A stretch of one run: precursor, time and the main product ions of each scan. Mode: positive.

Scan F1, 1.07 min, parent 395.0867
M/Z: 329.172 311.165 301.145 300.104 299.103 284.099 283.129 282.099 281.095 206.027 189.022 188.017 187.025 172.044 170.050 168.006 136.071 113.074
Relative intensity: 18 14 25 14 95 15 20 24 48 100 20 58 19 17 17 15 31 13

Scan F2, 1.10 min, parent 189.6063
M/Z: 188.061 174.072 171.053 170.048 164.085 153.039 152.038 151.075 144.961 143.958 142.108 142.072 118.943 114.093 103.981 98.060 97.968 93.997
Relative intensity: 17 11 19 100 9 14 30 10 9 9 11 17 9 22 10 10 11 10

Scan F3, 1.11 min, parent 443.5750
M/Z: 328.105 302.106 301.105 300.107 299.105 284.099 283.095 282.097 281.093 268.941 233.032 232.026 215.018 214.016 189.038 188.036 170.025 142.015
Relative intensity: 18 16 50 100 57 13 55 45 42 15 23 30 39 37 14 23 26 15

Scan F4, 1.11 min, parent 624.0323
M/Z: 624.034 622.028 558.015 540.005 477.988 475.992 455.986 393.970
Relative intensity: 2 100 4 12 5 3 3 4

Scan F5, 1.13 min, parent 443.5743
M/Z: 329.101 328.106 327.099 301.105 300.105 299.104 285.089 283.095 282.098 281.093 251.050 233.031 232.025 215.021 214.014 188.034 171.028 170.025
Relative intensity: 10 21 12 50 100 55 17 33 53 35 12 21 47 22 26 21 22 38

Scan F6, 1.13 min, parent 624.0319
M/Z: 624.032 622.029 558.015 540.005 477.988 475.992 455.986 413.976 393.970 331.953
Relative intensity: 2 100 3 11 5 3 3 3 3 2

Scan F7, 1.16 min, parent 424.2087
M/Z: 330.137 329.138 312.132 311.126 265.118 235.067 234.064 217.055 216.054 206.069 199.046 198.043 188.058 170.047 152.037
Relative intensity: 2 7 5 23 3 3 37 12 100 2 10 92 4 7 7

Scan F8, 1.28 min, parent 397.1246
M/Z: 393.987 338.392 311.944 307.140 299.106 270.916 267.155 245.937 231.969 208.063 206.027 191.064 188.015 186.018 133.968 131.977 115.958 113.964
Relative intensity: 13 13 18 14 25 17 18 15 13 18 17 13 38 18 22 13 100 28

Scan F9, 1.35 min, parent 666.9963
M/Z: 624.036 623.030 622.029 603.013 602.021 540.011 477.982 459.017 455.999 347.036 320.043 208.965 202.974 172.052 171.055 152.059 136.064 135.058
Relative intensity: 10 15 100 10 21 11 15 9 8 8 10 9 8 8 8 12 12 11

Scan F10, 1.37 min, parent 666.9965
M/Z: 666.992 623.027 622.026 602.022 567.294 540.004 485.884 477.986 476.992 456.984 455.994 426.458 364.006 350.950 336.993 293.963 285.914 161.189
Relative intensity: 5 18 100 11 5 9 6 12 8 7 5 5 5 6 5 5 5 5

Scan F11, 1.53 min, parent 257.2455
M/Z: 232.023 204.033 189.069 188.039 187.023 186.020 171.032 170.025 169.988 167.087 167.001 137.124 137.094 129.098 129.024 114.096 112.085 96.078
Relative intensity: 20 28 17 52 35 52 19 100 11 19 13 11 17 12 12 20 19 12

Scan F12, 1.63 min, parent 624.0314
M/Z: 624.031 622.028 558.013 540.005 477.987 475.992 455.986 415.970 393.969 331.952
Relative intensity: 2 100 3 12 5 3 3 2 3 2

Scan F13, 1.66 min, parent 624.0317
M/Z: 624.031 622.029 558.014 540.005 477.988 475.991 455.986 393.969
Relative intensity: 2 100 4 11 5 3 3 3

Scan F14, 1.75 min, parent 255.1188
M/Z: 249.041 242.856 225.001 214.018 213.036 204.029 196.056 191.105 188.035 186.018 170.026 168.985 165.063 162.902 115.963 114.094 112.078 103.053
Relative intensity: 9 8 9 10 7 22 8 7 40 28 100 7 10 7 8 8 8 8

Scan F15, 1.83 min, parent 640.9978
M/Z: 619.949 603.023 602.021 561.109 540.975 502.012 501.981 463.944 455.985 443.231 429.855 335.080 317.995 297.998 290.924 191.961 182.094 166.933
Relative intensity: 14 23 100 13 13 15 17 14 19 13 17 13 13 14 14 13 15 13

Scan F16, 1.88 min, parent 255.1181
M/Z: 232.021 222.036 196.016 192.948 188.915 188.035 186.021 185.032 175.927 171.027 170.063 170.024 169.009 168.010 159.016 152.066 115.965 88.097
Relative intensity: 17 12 16 12 12 34 53 12 12 16 11 100 14 42 12 14 12 13

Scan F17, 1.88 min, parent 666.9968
M/Z: 624.032 623.031 622.025 604.037 602.016 540.001 477.985 455.984 415.979 405.863 396.963 393.983 388.470 354.948 340.172 295.194 289.962 256.124
Relative intensity: 12 22 100 9 15 12 12 7 8 8 7 7 9 7 7 6 6 7

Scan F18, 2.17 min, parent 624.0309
M/Z: 624.031 622.029 558.015 540.004 477.987 475.991 455.986 413.975 393.969
Relative intensity: 3 100 4 12 5 3 3 2 3

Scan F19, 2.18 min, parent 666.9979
M/Z: 652.040 623.032 622.114 622.026 602.021 556.181 540.004 477.987 413.984 413.249 335.819 251.094 234.102 227.960 213.018 136.060 126.003 112.053
Relative intensity: 9 11 12 100 12 7 16 8 12 7 9 7 8 9 8 11 8 7

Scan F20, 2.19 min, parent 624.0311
M/Z: 624.030 622.029 558.015 540.005 477.988 475.992 455.985 413.975 393.969 331.952
Relative intensity: 2 100 4 13 6 3 3 2 3 2

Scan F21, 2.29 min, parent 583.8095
M/Z: 558.024 502.340 374.234 339.202 276.169 261.153 259.141 217.096 216.096 199.089 198.087 185.094 172.070 159.076 145.058 141.065 129.101 113.069
Relative intensity: 37 33 28 26 23 34 31 25 34 23 81 25 28 46 20 100 71 23

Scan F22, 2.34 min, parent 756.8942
M/Z: 756.897 748.389 644.007 594.805 533.253 342.128 326.187 325.184 313.183 308.161 307.178 266.148 241.084 240.132 212.102 195.076 184.107 129.103
Relative intensity: 56 24 26 34 21 41 30 100 18 61 21 54 19 45 67 49 28 22

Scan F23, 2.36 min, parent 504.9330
M/Z: 387.188 291.133 266.149 258.142 258.106 240.133 221.127 220.143 216.132 195.075 193.133 187.145 183.147 169.094 157.097 147.113 129.101 125.071
Relative intensity: 23 66 25 40 20 40 35 22 19 39 25 20 43 30 36 30 100 22

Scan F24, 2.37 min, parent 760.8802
M/Z: 612.333 545.797 444.244 431.176 414.168 413.165 408.222 360.140 343.132 342.128 324.119 259.092 241.080 240.133 213.086 195.074 169.096 141.101
Relative intensity: 18 12 31 21 13 56 13 29 17 100 10 17 23 48 18 10 43 17

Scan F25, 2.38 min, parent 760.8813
M/Z: 613.330 612.333 546.295 545.797 444.243 431.176 414.166 413.165 360.138 343.131 342.128 311.170 298.139 259.091 241.082 240.134 213.087 169.097
Relative intensity: 14 18 16 15 31 24 21 55 33 18 100 15 16 19 22 53 32 36

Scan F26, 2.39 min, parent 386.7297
M/Z: 331.234 296.160 260.198 258.108 256.164 240.096 223.070 212.102 197.128 195.076 185.127 167.081 157.132 147.112 130.085 129.101 129.065 102.053
Relative intensity: 24 19 45 18 36 38 23 28 53 20 96 17 81 100 45 32 97 24

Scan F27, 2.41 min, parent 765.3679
M/Z: 765.365 652.300 651.806 622.023 436.228 413.163 408.233 365.190 342.129 337.196 266.127 258.107 248.112 240.131 209.101 181.108 175.118 110.070
Relative intensity: 46 25 33 22 64 22 62 54 25 86 34 23 21 27 56 30 31 100

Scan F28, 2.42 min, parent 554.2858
M/Z: 490.248 407.154 375.220 336.117 279.096 276.155 258.145 256.164 221.091 214.118 193.097 187.107 185.127 158.136 157.133 143.081 136.075 129.101
Relative intensity: 8 14 12 21 8 10 13 21 12 12 13 8 72 11 100 17 16 11

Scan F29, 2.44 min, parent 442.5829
M/Z: 439.260 359.234 298.134 271.172 230.146 230.074 213.047 202.079 195.036 185.053 175.116 169.095 168.075 158.090 143.115 143.043 141.100 129.100
Relative intensity: 29 22 32 30 32 40 24 26 22 63 65 75 22 24 39 26 42 100

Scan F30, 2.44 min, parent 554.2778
M/Z: 407.151 336.112 258.139 256.161 245.073 243.095 230.145 221.087 219.077 185.125 157.131 147.109 143.078 136.072 130.084 129.100 114.054 102.053
Relative intensity: 24 39 22 36 28 21 25 24 20 89 100 34 22 32 21 74 22 33

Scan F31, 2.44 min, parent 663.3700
M/Z: 663.368 584.378 492.799 483.288 456.285 439.261 343.155 299.165 271.174 230.146 230.073 213.048 212.062 202.079 195.038 185.053 175.117 129.100
Relative intensity: 27 12 11 10 32 11 16 16 12 15 100 11 11 28 10 22 23 20

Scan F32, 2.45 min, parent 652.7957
M/Z: 652.800 545.207 544.201 442.177 344.125 258.139 244.125 226.112 215.137 213.081 209.090 204.134 185.086 183.146 152.054 136.078 130.085 129.100
Relative intensity: 44 23 26 18 17 19 24 34 19 45 19 17 17 17 22 18 20 100

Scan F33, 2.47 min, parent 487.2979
M/Z: 434.225 319.169 275.202 272.158 259.134 244.128 226.122 201.121 195.080 185.163 173.126 171.142 157.055 147.111 129.100 120.079 117.062 110.071
Relative intensity: 33 25 48 38 32 23 30 43 34 28 31 27 23 24 100 23 23 63

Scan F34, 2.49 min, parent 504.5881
M/Z: 424.222 310.177 250.120 245.078 230.151 227.066 219.081 217.082 199.071 181.062 171.077 147.113 136.076 130.087 129.103 114.055 104.054 102.055
Relative intensity: 13 19 16 19 15 18 28 13 15 21 26 15 24 11 100 20 18 27

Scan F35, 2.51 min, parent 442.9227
M/Z: 441.240 345.193 344.190 330.163 327.164 326.179 316.194 248.157 242.112 217.080 215.137 189.085 182.127 181.132 169.132 147.111 130.084 129.101
Relative intensity: 36 16 100 25 11 12 14 40 15 68 16 46 12 16 12 18 14 23

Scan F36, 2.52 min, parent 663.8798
M/Z: 663.875 637.358 622.016 474.328 441.246 361.242 287.169 284.155 248.159 217.079 215.137 212.139 200.137 183.116 147.111 141.099 130.085 129.100
Relative intensity: 74 15 14 16 13 16 12 13 76 16 14 17 23 13 32 14 24 100

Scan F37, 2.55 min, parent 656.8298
M/Z: 647.345 646.347 645.344 569.242 534.796 461.263 424.250 379.224 348.182 326.183 325.182 280.160 212.100 199.067 185.088 184.106 167.078 129.100
Relative intensity: 17 34 73 17 25 17 24 19 36 16 53 15 100 16 19 19 27 31

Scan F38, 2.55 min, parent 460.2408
M/Z: 414.262 317.215 283.173 260.193 240.132 201.081 198.081 186.119 185.091 173.090 155.079 147.108 136.072 130.082 129.100 127.083 120.078 102.054
Relative intensity: 40 27 49 28 27 34 24 58 26 66 54 23 38 32 100 25 64 51

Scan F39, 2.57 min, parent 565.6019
M/Z: 409.206 344.126 262.138 244.128 243.133 240.133 226.118 219.079 215.139 213.086 209.091 185.091 147.112 130.104 129.102 120.080 104.051 102.055
Relative intensity: 19 19 18 17 9 26 31 12 22 34 10 11 12 10 100 14 10 12

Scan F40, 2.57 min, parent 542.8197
M/Z: 490.260 391.194 379.708 379.211 374.164 268.167 227.174 226.118 219.111 199.181 199.105 191.118 175.118 171.111 169.096 143.116 141.102 120.079
Relative intensity: 21 18 16 34 16 32 48 24 31 100 19 22 32 57 46 36 19 40

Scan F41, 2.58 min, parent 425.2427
M/Z: 402.269 343.196 331.234 273.160 272.159 260.196 256.164 244.128 202.125 201.122 185.128 173.127 157.132 147.112 145.060 130.085 129.102 117.066
Relative intensity: 20 22 19 20 72 32 18 14 14 79 30 100 23 46 27 31 46 17

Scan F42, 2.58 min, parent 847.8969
M/Z: 847.897 845.505 587.321 586.315 515.348 515.280 497.269 426.235 402.271 399.223 331.233 331.156 327.164 272.159 260.196 244.129 226.118 129.101
Relative intensity: 7 100 5 14 4 7 7 7 12 5 11 7 5 5 6 10 5 18

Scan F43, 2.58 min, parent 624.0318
M/Z: 624.032 622.029 558.014 540.005 477.987 475.992 455.987 393.970
Relative intensity: 3 100 4 11 5 3 2 3

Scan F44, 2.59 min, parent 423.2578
M/Z: 402.269 343.196 331.233 272.159 260.196 256.164 244.127 226.118 202.126 201.123 185.128 173.128 157.132 147.112 145.059 130.086 129.102 117.066
Relative intensity: 21 22 18 64 31 13 17 13 13 94 36 100 28 41 26 35 38 15

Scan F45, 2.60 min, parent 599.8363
M/Z: 526.284 510.252 492.792 492.290 413.201 330.165 284.158 248.159 240.097 217.081 198.086 197.128 169.131 155.080 147.112 141.065 129.101 127.086
Relative intensity: 59 31 52 100 73 44 30 89 32 43 44 39 55 93 38 40 29 100

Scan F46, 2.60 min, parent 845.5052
M/Z: 845.506 587.315 586.309 515.351 515.276 487.287 469.235 426.232 416.243 343.195 331.232 331.159 315.164 313.147 260.198 187.106 136.060 129.103
Relative intensity: 100 8 12 9 9 6 6 9 7 15 16 11 7 10 9 6 6 10

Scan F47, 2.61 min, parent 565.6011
M/Z: 563.855 244.130 240.135 227.106 226.113 217.082 213.084 187.069 175.117 159.087 157.132 147.113 136.077 133.085 130.084 129.102 120.079 110.070
Relative intensity: 44 31 30 31 27 34 27 31 34 30 29 53 29 29 52 100 41 27

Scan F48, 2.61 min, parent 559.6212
M/Z: 315.168 313.164 311.178 298.137 277.115 249.120 228.129 226.116 218.108 185.090 183.109 181.083 173.128 155.080 147.110 136.075 129.101 120.079
Relative intensity: 21 22 26 25 25 46 28 29 24 31 23 32 21 21 22 30 66 100

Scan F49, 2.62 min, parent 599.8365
M/Z: 526.287 492.789 492.287 413.200 341.158 330.165 252.097 248.160 243.131 240.095 198.087 197.127 169.131 155.081 141.063 129.101 127.086 120.079
Relative intensity: 42 47 69 72 26 44 27 67 29 38 36 33 28 100 27 41 60 24

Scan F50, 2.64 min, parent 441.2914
M/Z: 414.232 299.207 299.171 244.164 226.157 211.147 200.101 186.122 183.149 171.111 147.112 144.082 143.118 143.083 136.076 130.085 129.101 104.050
Relative intensity: 42 22 20 100 31 20 23 41 24 21 68 22 37 26 74 26 48 25

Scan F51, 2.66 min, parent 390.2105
M/Z: 295.184 256.123 212.103 186.122 185.090 183.148 175.119 171.111 169.133 158.092 155.081 149.021 147.113 131.078 129.099 127.089 120.081 110.071
Relative intensity: 22 19 50 19 22 38 26 19 23 28 23 24 30 22 25 24 72 100

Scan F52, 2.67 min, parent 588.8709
M/Z: 557.367 540.336 539.841 539.335 470.331 422.237 326.187 325.187 304.671 285.021 260.195 211.143 197.128 169.134 167.115 147.113 130.086 129.103
Relative intensity: 20 18 26 67 29 25 21 39 18 29 28 20 58 100 21 44 28 26

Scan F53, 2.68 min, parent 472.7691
M/Z: 446.265 429.263 428.263 412.246 248.160 233.164 201.124 199.109 181.098 175.118 171.113 169.133 156.016 147.113 143.119 130.087 129.103 120.080
Relative intensity: 35 24 46 14 18 16 14 16 32 26 21 18 12 14 16 16 17 100

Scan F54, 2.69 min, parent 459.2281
M/Z: 282.119 257.138 238.126 237.123 235.119 225.102 207.125 198.086 166.060 147.112 137.079 136.075 135.067 130.085 129.103 121.081 120.081 110.071
Relative intensity: 18 23 19 40 52 18 41 21 26 30 19 77 21 20 33 18 47 100

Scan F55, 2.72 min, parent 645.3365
M/Z: 634.338 343.163 341.153 329.152 316.159 287.012 286.016 285.018 256.131 255.145 253.143 245.125 237.112 217.131 185.126 156.009 108.045 106.047
Relative intensity: 34 33 29 32 33 78 30 69 24 37 28 31 26 46 25 100 24 40

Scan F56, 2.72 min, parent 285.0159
M/Z: 158.004 157.010 156.008 132.010 130.014 109.045 108.042 92.047
Relative intensity: 3 6 92 3 13 6 100 16

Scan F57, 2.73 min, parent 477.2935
M/Z: 440.237 397.199 369.202 331.223 307.671 285.119 284.117 256.123 227.170 218.144 200.178 199.175 187.066 155.078 147.109 130.083 129.099 127.084
Relative intensity: 11 30 16 11 18 11 89 19 39 17 15 100 16 42 16 12 15 11

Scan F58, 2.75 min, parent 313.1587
M/Z: 313.155 283.108 255.122 239.120 237.109 195.100 194.072 183.060 181.082 170.056 149.093 135.082 134.036 125.022 123.040 114.090 109.062 102.054
Relative intensity: 26 16 20 23 18 25 14 98 100 20 17 14 31 13 29 46 17 13

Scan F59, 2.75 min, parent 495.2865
M/Z: 411.228 357.176 343.154 340.977 271.175 261.157 247.138 244.089 243.129 233.162 226.077 219.147 215.134 214.114 175.116 169.092 140.142 120.079
Relative intensity: 12 17 16 9 19 16 18 31 25 30 11 33 13 18 25 9 9 100

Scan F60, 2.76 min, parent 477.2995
M/Z: 397.200 370.212 369.204 300.149 285.122 284.119 279.115 227.173 218.151 215.142 212.101 199.179 175.114 155.079 136.075 129.101 120.078 103.052
Relative intensity: 31 20 20 20 24 68 21 39 22 20 28 89 19 100 27 48 18 22

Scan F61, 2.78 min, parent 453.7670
M/Z: 342.199 260.196 242.180 235.107 229.115 227.175 207.111 201.122 199.181 187.068 185.127 159.098 159.073 157.136 141.067 136.074 130.086 129.101
Relative intensity: 15 41 15 19 18 38 44 38 15 18 29 16 31 15 26 100 17 42

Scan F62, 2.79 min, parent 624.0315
M/Z: 624.031 622.029 558.013 540.004 477.988 475.992 455.986 415.971 413.975 393.969
Relative intensity: 2 100 4 12 5 3 2 2 2 3

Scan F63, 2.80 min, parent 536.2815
M/Z: 447.263 446.260 349.207 282.144 279.115 252.123 251.122 248.160 233.165 207.108 206.100 199.107 181.097 171.112 147.113 132.081 120.080 104.052
Relative intensity: 10 54 16 13 16 15 100 29 16 14 44 15 15 12 13 14 63 17

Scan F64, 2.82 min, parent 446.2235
M/Z: 288.131 283.146 231.099 227.097 187.091 181.087 181.066 159.115 159.092 140.068 137.078 136.076 132.081 130.063 125.077 121.082 120.082 93.073
Relative intensity: 18 22 20 19 23 21 17 19 21 23 24 82 21 19 16 21 100 18

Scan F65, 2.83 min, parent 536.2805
M/Z: 446.261 349.209 282.145 279.119 251.120 248.160 233.164 230.150 206.099 199.108 181.095 158.097 147.112 130.085 129.099 120.081 104.051 103.054
Relative intensity: 60 25 18 17 100 51 31 18 59 24 29 20 18 18 18 95 27 17

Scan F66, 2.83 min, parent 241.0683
M/Z: 184.053 170.055 169.082 169.062 168.057 166.041 163.107 163.045 152.032 151.029 142.049 132.080 131.072 130.064 125.019 119.081 116.061 115.053
Relative intensity: 12 12 7 11 100 7 7 6 8 18 7 10 11 15 6 10 34 24

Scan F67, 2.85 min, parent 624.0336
M/Z: 624.033 622.030 558.015 540.005 477.989 475.993 455.987 415.972 413.977 393.970
Relative intensity: 2 100 4 11 5 3 2 2 2 3

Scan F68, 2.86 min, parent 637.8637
M/Z: 404.225 344.186 326.242 303.175 284.139 277.150 263.136 256.143 235.140 228.178 227.175 213.159 200.183 199.178 175.117 171.148 159.092 136.076
Relative intensity: 16 24 32 15 19 18 14 23 20 17 100 19 17 98 37 25 15 40

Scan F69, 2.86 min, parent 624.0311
M/Z: 624.031 622.028 558.014 540.004 477.988 475.991 455.985 413.975 393.969
Relative intensity: 2 100 3 11 4 3 3 2 3

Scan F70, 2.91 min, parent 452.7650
M/Z: 435.267 300.162 279.156 277.139 237.109 234.162 233.165 213.081 187.069 175.121 171.114 158.090 144.118 143.117 141.069 121.082 120.083 116.071
Relative intensity: 25 25 20 27 27 27 20 22 21 23 34 18 48 100 26 23 42 26

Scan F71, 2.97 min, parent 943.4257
M/Z: 943.429 627.275 626.269 608.270 495.191 479.218 465.215 461.207 392.187 348.174 348.129 330.165 319.163 318.154 279.104 251.116 221.105 199.098
Relative intensity: 27 14 23 15 17 13 31 26 15 13 14 16 16 100 23 13 14 20

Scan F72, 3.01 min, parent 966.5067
M/Z: 839.423 736.372 726.354 623.302 526.252 513.260 402.236 385.211 357.220 342.153 314.178 313.159 297.174 296.171 244.143 201.105 200.086 183.097
Relative intensity: 24 22 29 18 29 36 22 57 26 19 39 22 18 81 100 29 27 20

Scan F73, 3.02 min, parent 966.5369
M/Z: 727.382 726.372 623.315 609.300 513.273 470.306 414.205 385.223 357.227 325.166 314.186 297.140 296.184 244.152 201.112 200.092 183.105 173.117
Relative intensity: 23 41 31 25 40 31 23 89 50 40 35 27 100 99 69 54 37 29

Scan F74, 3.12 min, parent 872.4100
M/Z: 872.408 793.376 564.310 451.229 373.188 346.198 345.193 304.162 261.107 260.105 246.086 204.088 203.085 175.118 175.089 171.112 143.117 127.085
Relative intensity: 17 19 16 21 35 15 63 14 19 100 16 14 39 27 52 17 35 28

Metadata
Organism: Homo sapiens
Acquired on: maXis
Preparation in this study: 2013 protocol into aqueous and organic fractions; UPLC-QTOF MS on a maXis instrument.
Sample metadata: material: gastrointestinal mucosal biopsy or stool; method: organic extract, maXis
Title: Human dataset
Repository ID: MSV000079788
